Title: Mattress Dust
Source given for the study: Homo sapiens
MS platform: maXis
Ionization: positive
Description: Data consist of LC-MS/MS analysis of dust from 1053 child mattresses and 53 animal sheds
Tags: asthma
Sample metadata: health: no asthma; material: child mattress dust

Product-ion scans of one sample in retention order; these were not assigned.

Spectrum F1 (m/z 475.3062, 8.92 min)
133.088	60
289.162	22
333.190	39
377.209	34
463.241	29
472.306	24
472.807	40
473.301	39
473.345	69
475.305	999

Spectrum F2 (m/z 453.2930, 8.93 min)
133.085	70
166.089	50
177.114	89
370.307	59
453.292	999

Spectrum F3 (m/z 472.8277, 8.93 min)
133.086	230
142.937	147
144.077	100
166.090	66
177.113	118
188.098	81
233.073	70
289.164	103
333.190	161
377.213	67
391.280	141
421.235	75
437.224	78
471.236	999

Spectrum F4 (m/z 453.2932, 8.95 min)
289.159	39
369.295	75
370.297	82
437.239	42
450.283	55
450.778	29
453.292	999

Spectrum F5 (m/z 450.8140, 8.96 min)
133.086	31
369.297	999
370.298	255
371.302	38

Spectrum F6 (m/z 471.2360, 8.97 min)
142.940	164
391.282	52
471.236	999

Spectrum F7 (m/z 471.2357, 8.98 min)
142.939	167
391.276	56
471.235	999

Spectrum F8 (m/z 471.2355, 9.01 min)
133.087	35
142.939	230
351.287	36
391.289	62
471.235	999

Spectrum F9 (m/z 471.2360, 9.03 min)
133.089	42
142.940	210
471.236	999

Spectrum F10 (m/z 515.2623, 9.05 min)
142.939	165
144.936	17
395.313	41
435.302	38
515.262	999

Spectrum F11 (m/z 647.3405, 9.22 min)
144.075	14
166.091	23
177.112	32
188.103	17
283.263	114
284.265	23
527.391	49
528.399	25
567.390	18
647.341	999

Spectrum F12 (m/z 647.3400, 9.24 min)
283.261	82
527.387	78
645.421	47
647.339	999
